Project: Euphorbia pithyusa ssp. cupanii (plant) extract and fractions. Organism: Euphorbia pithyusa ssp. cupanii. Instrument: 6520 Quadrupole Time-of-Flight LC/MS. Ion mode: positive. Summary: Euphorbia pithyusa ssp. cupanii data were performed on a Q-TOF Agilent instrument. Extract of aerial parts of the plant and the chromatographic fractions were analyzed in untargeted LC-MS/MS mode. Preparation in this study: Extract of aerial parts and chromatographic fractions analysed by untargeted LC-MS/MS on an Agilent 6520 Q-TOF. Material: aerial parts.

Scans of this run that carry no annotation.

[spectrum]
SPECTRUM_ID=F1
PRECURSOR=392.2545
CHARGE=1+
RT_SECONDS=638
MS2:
55.0258 : 579
55.0625 : 1000
55.0834 : 89
57.0413 : 920
57.0458 : 433
58.0487 : 506
58.0632 : 101
58.0697 : 67
58.0762 : 60
67.0636 : 199
67.0697 : 89
71.0581 : 130
75.0536 : 61
95.0568 : 140
95.0667 : 66
121.0746 : 354
125.1076 : 169
125.1174 : 79

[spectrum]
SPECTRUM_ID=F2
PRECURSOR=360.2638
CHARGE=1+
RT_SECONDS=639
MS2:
55.0628 : 751
67.0635 : 258
71.0577 : 134
77.0482 : 383
79.0639 : 888
79.0709 : 355
79.0829 : 139
81.0791 : 957
81.0879 : 375
83.0583 : 248
91.0649 : 447
93.0797 : 1000
93.0872 : 167
93.0990 : 141
95.0941 : 252
107.0958 : 294
119.0956 : 199
129.0780 : 263

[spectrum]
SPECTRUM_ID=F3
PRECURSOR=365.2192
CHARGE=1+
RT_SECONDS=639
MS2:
67.0624 : 1000
67.0802 : 155
67.0922 : 55
67.0982 : 36
198.9145 : 202
198.9279 : 62
249.1042 : 276
249.1200 : 129
362.2577 : 84

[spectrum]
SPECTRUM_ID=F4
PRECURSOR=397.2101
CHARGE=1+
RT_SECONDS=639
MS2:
209.0359 : 1000
209.0715 : 120
261.8519 : 171
261.8692 : 64
304.1801 : 79
315.0284 : 191
366.9905 : 178
367.0138 : 57
393.6750 : 366
393.6992 : 70

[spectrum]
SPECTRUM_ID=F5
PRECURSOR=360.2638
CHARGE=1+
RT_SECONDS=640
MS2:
53.0476 : 426
55.0619 : 505
56.0712 : 280
57.0400 : 399
67.0630 : 1000
67.0720 : 229
67.0775 : 152
67.0847 : 92
77.0469 : 162
79.0629 : 500
83.0597 : 253
85.0764 : 199
91.0654 : 619
91.0834 : 155
93.0793 : 333
133.1087 : 103
153.0810 : 184
287.8187 : 97

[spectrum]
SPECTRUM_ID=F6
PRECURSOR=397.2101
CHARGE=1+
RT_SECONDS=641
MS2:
71.0934 : 231
71.0991 : 93
81.0428 : 672
81.0512 : 307
101.8572 : 200
129.0797 : 303
131.0586 : 1000
131.0753 : 260
131.0881 : 89
131.1012 : 48
141.8320 : 203
141.8403 : 231
162.9921 : 374
163.0033 : 142
175.8654 : 175
175.8734 : 128
175.8839 : 55
207.7672 : 104

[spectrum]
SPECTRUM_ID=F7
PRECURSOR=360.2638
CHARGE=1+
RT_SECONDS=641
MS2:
55.0622 : 1000
55.0685 : 158
67.0633 : 200
79.0639 : 424
79.0733 : 60
81.0788 : 329
81.0953 : 92
91.0636 : 225
91.0713 : 131
91.0833 : 57
93.0774 : 55
105.0776 : 145
105.0893 : 69
109.1078 : 132
117.1540 : 54
119.0939 : 175
129.0808 : 97
133.1091 : 141

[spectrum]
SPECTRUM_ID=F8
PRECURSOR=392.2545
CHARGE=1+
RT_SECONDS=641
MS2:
57.0418 : 1000
65.0465 : 142
67.0631 : 194
69.0414 : 247
69.0788 : 224
71.0583 : 192
75.0517 : 152
77.0483 : 154
79.0635 : 274
81.0788 : 605
81.0890 : 191
85.0385 : 147
93.0432 : 213
93.0784 : 200
95.0939 : 247
97.0742 : 311
97.1094 : 177
107.0575 : 276

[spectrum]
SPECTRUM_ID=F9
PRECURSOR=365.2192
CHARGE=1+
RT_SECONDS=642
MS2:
67.0621 : 1000
67.0917 : 71
67.0980 : 63
246.2635 : 67
246.2752 : 28
303.0045 : 134
303.0244 : 43
347.8589 : 263
362.0935 : 109
362.1129 : 28

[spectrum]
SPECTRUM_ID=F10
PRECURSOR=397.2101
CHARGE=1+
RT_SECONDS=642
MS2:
73.0445 : 88
73.0511 : 28
95.0572 : 732
95.0751 : 118
95.0914 : 34
95.0990 : 20
95.1109 : 20
95.1172 : 37
191.0784 : 1000
191.1197 : 83
191.1370 : 51
191.1523 : 38
191.1631 : 52
262.2317 : 150
262.2552 : 27
267.8581 : 43

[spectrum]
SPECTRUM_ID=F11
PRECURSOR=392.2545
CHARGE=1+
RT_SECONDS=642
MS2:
55.0625 : 192
55.0684 : 67
57.0430 : 1000
57.0644 : 92
59.0590 : 137
65.0473 : 355
67.0621 : 188
71.0214 : 447
71.0304 : 96
87.0525 : 236
93.0425 : 186
95.0572 : 282
95.0934 : 275
95.1036 : 121
105.0810 : 193
109.0749 : 170
147.0971 : 126
156.1427 : 79

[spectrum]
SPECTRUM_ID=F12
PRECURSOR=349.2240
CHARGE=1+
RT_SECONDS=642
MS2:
79.0232 : 1000
79.0406 : 147
79.0600 : 41
121.1126 : 320
127.9473 : 71
169.1134 : 507
169.1339 : 121
169.1445 : 58
330.1416 : 201
330.1539 : 115
330.1678 : 66

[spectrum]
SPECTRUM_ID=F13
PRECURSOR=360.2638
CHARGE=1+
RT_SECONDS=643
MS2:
55.0632 : 1000
69.0779 : 270
77.0484 : 302
79.0633 : 549
91.0642 : 873
91.0720 : 180
93.0794 : 549
93.0878 : 183
95.0580 : 332
105.0784 : 181
107.0594 : 283
109.0733 : 402
115.0643 : 325
117.0775 : 295
119.0950 : 417
121.1110 : 292
121.1225 : 137
133.1118 : 150

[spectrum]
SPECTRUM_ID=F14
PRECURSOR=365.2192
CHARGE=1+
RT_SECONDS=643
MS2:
57.0823 : 707
91.0638 : 1000
91.0821 : 159
91.0901 : 91
91.0963 : 84
91.1050 : 72
91.1218 : 39
96.0320 : 219
96.0509 : 37
149.0698 : 96
149.0806 : 39
353.3719 : 30

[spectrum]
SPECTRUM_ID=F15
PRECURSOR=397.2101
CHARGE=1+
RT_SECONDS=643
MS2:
56.0668 : 163
56.0730 : 60
79.0625 : 1000
79.0699 : 493
79.0778 : 276
79.0892 : 69
79.1002 : 54
81.0771 : 72
82.8808 : 453
82.9057 : 56
95.0208 : 609
95.0462 : 40
196.1512 : 105
211.7998 : 125
263.1332 : 447
263.1568 : 80
266.9664 : 56

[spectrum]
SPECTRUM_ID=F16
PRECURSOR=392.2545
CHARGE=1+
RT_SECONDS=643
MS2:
55.0619 : 1000
57.0416 : 880
57.0556 : 185
67.0649 : 336
67.0793 : 86
69.0427 : 771
69.0779 : 654
70.9232 : 180
97.0743 : 529
97.0959 : 81
133.0739 : 275
133.0854 : 144
154.1042 : 76
168.7976 : 233
168.8118 : 111
202.7891 : 209
202.8022 : 94
321.1168 : 109

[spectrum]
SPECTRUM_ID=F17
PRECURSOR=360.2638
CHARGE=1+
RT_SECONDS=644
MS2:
53.0454 : 180
55.0627 : 398
67.0625 : 322
70.0508 : 127
77.0483 : 257
79.0611 : 98
81.0426 : 126
81.0777 : 167
91.0635 : 174
93.0793 : 1000
93.0889 : 133
95.0581 : 97
105.0790 : 95
121.0766 : 135
133.1097 : 77
147.0901 : 151
237.1611 : 161
237.1771 : 87

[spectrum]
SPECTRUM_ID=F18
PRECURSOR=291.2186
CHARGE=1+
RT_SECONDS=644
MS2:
55.0638 : 230
55.0786 : 66
77.0457 : 288
77.0569 : 108
79.0640 : 1000
79.0890 : 125
79.1027 : 73
79.1109 : 70
91.0636 : 171
93.0777 : 445
93.0887 : 172
93.0958 : 73
93.1022 : 58
95.0925 : 404
95.1280 : 46
105.0795 : 174
105.0883 : 110
163.1204 : 113

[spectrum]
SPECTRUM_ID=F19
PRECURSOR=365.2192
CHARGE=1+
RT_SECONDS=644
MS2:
57.0416 : 1000
57.0566 : 198
57.0648 : 65
57.0698 : 88
57.0755 : 50
57.0833 : 27
79.0630 : 974
79.0712 : 193
79.0894 : 62
79.1022 : 40
102.0054 : 35
119.0917 : 103
119.1032 : 53
145.1129 : 572
145.1443 : 77
145.1573 : 42
145.1656 : 38
354.9232 : 28

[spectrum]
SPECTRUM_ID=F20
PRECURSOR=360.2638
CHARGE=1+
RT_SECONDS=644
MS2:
55.0615 : 280
57.0430 : 228
65.0458 : 115
67.0630 : 1000
69.0411 : 464
70.0488 : 359
77.0458 : 168
79.0637 : 666
83.0951 : 270
84.0298 : 179
91.0622 : 200
93.0791 : 610
95.0956 : 197
105.0781 : 205
107.0603 : 142
115.0643 : 225
139.1227 : 209
155.0949 : 166

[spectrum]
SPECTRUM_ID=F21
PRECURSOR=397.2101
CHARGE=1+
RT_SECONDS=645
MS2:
102.1212 : 762
102.1290 : 404
102.1388 : 129
109.1087 : 1000
109.1179 : 355
109.1293 : 131
179.7908 : 717
179.8018 : 294
192.0178 : 612
192.0430 : 111
219.0966 : 110
231.1123 : 771
231.1262 : 314
267.1994 : 533
267.2119 : 279
300.6968 : 223
300.7120 : 96
387.1400 : 662

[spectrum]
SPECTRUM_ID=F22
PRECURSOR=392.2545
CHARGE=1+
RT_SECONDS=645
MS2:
53.0464 : 157
55.0625 : 1000
55.0747 : 166
57.0419 : 548
58.0495 : 188
59.0577 : 417
59.0733 : 82
67.0613 : 528
67.0753 : 116
79.0634 : 119
81.0788 : 239
95.0599 : 104
99.0894 : 212
99.0975 : 112
125.0685 : 177
126.0766 : 130
126.0864 : 71
166.9896 : 79

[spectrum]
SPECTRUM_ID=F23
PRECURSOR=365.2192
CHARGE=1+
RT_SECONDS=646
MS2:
68.0714 : 1000
68.0778 : 495
68.0876 : 181
68.0950 : 105
131.1761 : 232
178.0587 : 263
205.0950 : 338
205.1054 : 126
269.0596 : 433
269.0702 : 233
269.0911 : 55
272.0047 : 804
272.0237 : 180
272.0386 : 63
322.2541 : 415
322.2628 : 270

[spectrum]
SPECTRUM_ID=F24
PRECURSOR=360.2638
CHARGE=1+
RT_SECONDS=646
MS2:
55.0265 : 514
55.0626 : 1000
57.0403 : 168
67.0640 : 266
67.0721 : 120
69.0412 : 98
77.0487 : 130
79.0624 : 215
80.0697 : 86
81.0803 : 142
83.0572 : 99
91.0653 : 77
93.0795 : 151
97.0731 : 108
105.0804 : 127
109.0755 : 149
117.0785 : 129
119.0973 : 121

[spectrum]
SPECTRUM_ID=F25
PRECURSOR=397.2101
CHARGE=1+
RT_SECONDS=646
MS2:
53.0466 : 978
53.0528 : 538
53.0681 : 93
53.0729 : 86
53.0786 : 58
68.8897 : 70
80.0701 : 1000
80.0879 : 211
80.0993 : 83
80.1099 : 35
109.0203 : 95
140.0029 : 235
140.0235 : 49
152.0921 : 113
214.8980 : 39
220.7514 : 64

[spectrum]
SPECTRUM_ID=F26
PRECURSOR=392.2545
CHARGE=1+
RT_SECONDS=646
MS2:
55.0260 : 125
55.0629 : 988
55.0837 : 95
57.0411 : 81
60.0287 : 181
67.0626 : 1000
67.0697 : 271
67.0852 : 94
67.0981 : 50
69.0432 : 48
77.0460 : 230
77.0531 : 112
79.0629 : 110
79.0682 : 67
81.0787 : 129
82.0518 : 237
83.0585 : 141
207.9065 : 113

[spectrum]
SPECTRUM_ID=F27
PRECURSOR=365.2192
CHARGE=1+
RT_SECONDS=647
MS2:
57.0409 : 1000
57.0556 : 200
57.0624 : 60
57.0675 : 34
57.0725 : 68
172.1628 : 36
204.9108 : 87

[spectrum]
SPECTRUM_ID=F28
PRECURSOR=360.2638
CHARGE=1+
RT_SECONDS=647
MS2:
55.0620 : 1000
57.0418 : 661
67.0631 : 724
69.0419 : 174
71.0575 : 564
71.0645 : 197
79.0635 : 223
81.0418 : 492
81.0485 : 123
81.0795 : 125
85.0373 : 426
87.0525 : 250
91.0632 : 800
93.0792 : 196
107.0590 : 339
111.0187 : 159
130.0876 : 191
153.0851 : 143

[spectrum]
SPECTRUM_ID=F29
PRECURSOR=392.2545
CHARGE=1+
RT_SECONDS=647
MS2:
55.0262 : 275
55.0619 : 802
55.0685 : 323
57.0407 : 1000
57.0469 : 206
57.0551 : 153
65.0472 : 328
67.0631 : 575
69.0791 : 141
75.0532 : 123
81.0791 : 587
81.0890 : 130
81.0970 : 89
83.0589 : 86
84.0651 : 338
93.0777 : 286
99.0553 : 104
122.9989 : 78

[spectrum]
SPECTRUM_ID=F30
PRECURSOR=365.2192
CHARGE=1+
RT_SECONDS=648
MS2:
83.0583 : 1000
83.0755 : 196
83.0991 : 60
83.1133 : 66
188.2170 : 203
212.8869 : 175
212.9052 : 50
212.9159 : 29
276.9642 : 153
276.9820 : 50
277.0136 : 21
315.9446 : 94
315.9580 : 33
